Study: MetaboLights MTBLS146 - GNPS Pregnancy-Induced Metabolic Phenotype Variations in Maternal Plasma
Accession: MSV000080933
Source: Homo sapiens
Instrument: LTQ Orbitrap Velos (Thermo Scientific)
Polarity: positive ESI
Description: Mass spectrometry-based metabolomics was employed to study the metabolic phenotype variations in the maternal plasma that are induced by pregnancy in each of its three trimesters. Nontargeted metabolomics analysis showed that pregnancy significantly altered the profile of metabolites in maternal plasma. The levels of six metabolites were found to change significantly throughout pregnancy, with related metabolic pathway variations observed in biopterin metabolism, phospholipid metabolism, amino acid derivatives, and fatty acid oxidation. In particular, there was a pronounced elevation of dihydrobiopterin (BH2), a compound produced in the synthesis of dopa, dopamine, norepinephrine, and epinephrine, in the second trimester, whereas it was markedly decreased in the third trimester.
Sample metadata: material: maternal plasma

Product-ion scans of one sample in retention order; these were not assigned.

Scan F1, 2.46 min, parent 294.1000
m/z  I(rel)
132.1049  19
133.0975  10
160.0762  100
161.0618  79
247.1433  6
248.1208  11

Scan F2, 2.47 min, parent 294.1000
m/z  I(rel)
132.1066  18
133.0757  9
160.0600  100
161.0508  78
247.1207  7
248.1601  12

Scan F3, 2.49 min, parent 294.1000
m/z  I(rel)
132.1001  18
133.0691  9
160.0670  100
161.0501  75
247.0979  7
248.1290  12

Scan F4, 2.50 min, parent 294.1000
m/z  I(rel)
132.1186  17
133.0806  8
160.0734  100
161.0366  65
247.1102  8
248.1180  11

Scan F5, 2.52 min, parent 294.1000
m/z  I(rel)
132.1072  17
133.1072  8
160.1020  100
161.0724  70
247.1535  6
248.1558  11

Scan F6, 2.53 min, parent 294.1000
m/z  I(rel)
132.1180  17
133.1017  7
160.1077  100
161.0771  68
247.1679  7
248.1581  10

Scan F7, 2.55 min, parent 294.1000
m/z  I(rel)
132.0689  17
133.0965  9
160.0630  100
161.0477  59
247.1189  8
248.1028  9

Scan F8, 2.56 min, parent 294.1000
m/z  I(rel)
132.0976  19
133.1330  11
160.0552  100
161.0578  82
247.1374  7
248.1621  13

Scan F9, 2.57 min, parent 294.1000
m/z  I(rel)
132.0945  19
133.0697  10
160.0728  100
161.0467  75
247.1432  6
248.1160  11

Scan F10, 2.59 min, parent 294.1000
m/z  I(rel)
132.0835  17
133.0933  7
160.0823  100
161.0486  52
247.1534  9
248.1238  9

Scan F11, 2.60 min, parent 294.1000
m/z  I(rel)
132.1107  18
133.0755  11
160.0835  100
161.0551  89
247.1022  6
248.1325  13

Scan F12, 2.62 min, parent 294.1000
m/z  I(rel)
132.0919  18
133.0937  7
160.0676  100
161.0419  58
247.1819  7
248.1612  9

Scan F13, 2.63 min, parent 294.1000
m/z  I(rel)
132.0831  18
133.1269  10
160.0936  100
161.0514  74
247.1213  6
248.1623  13

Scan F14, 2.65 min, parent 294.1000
m/z  I(rel)
132.0781  17
133.0818  9
160.0851  100
161.0553  70
247.1402  7
248.1703  10

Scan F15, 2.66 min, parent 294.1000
m/z  I(rel)
132.1161  19
133.0895  8
160.0947  100
161.0814  77
247.1578  5
248.1906  13

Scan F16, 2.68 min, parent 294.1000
m/z  I(rel)
132.1072  18
133.0793  8
160.1033  100
161.0838  66
247.1514  6
248.1563  10

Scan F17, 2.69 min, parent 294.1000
m/z  I(rel)
132.0735  16
133.0860  6
160.0741  100
161.0493  42
247.1324  8
248.1334  7

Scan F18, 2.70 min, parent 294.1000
m/z  I(rel)
132.0740  19
133.0644  9
160.0686  100
161.0527  73
247.1105  7
248.1175  11

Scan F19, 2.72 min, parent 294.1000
m/z  I(rel)
132.0856  18
133.0593  10
160.1038  100
161.0503  75
247.1353  7
248.1635  12

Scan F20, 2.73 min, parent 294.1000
m/z  I(rel)
132.0824  19
133.0939  10
160.0955  100
161.0462  75
247.1221  7
248.1550  13

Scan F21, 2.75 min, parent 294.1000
m/z  I(rel)
132.1149  20
133.0985  9
160.0900  100
161.0740  77
247.1910  6
248.1415  11

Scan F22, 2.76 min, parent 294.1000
m/z  I(rel)
132.1252  19
133.0910  10
160.1112  100
161.0654  74
247.1313  6
248.1507  11

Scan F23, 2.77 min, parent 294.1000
m/z  I(rel)
132.0921  18
133.0964  9
160.0796  100
161.0615  70
247.1024  6
248.1180  10

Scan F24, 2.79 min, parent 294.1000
m/z  I(rel)
132.0884  17
133.0815  7
160.0766  100
161.0536  50
247.1179  7
248.1042  7

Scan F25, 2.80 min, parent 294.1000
m/z  I(rel)
132.1400  18
133.1478  9
160.1042  100
161.1009  69
247.2014  6
248.1578  10

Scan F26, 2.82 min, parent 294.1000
m/z  I(rel)
132.0991  18
133.1284  7
160.0773  100
161.0745  52
247.0986  7
248.1339  8

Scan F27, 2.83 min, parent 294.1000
m/z  I(rel)
132.0971  17
133.1224  8
160.0876  100
161.0631  63
247.1340  6
248.1679  9

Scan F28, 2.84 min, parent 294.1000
m/z  I(rel)
132.0889  17
133.0811  8
160.0780  100
161.0675  67
247.1555  8
248.1687  10

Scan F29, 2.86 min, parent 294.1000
m/z  I(rel)
132.1120  17
133.1163  8
160.0818  100
161.0732  63
247.1929  8
248.1496  9

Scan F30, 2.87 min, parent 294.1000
m/z  I(rel)
132.1189  18
133.0818  10
160.0835  100
161.0606  73
247.1507  6
248.1347  12
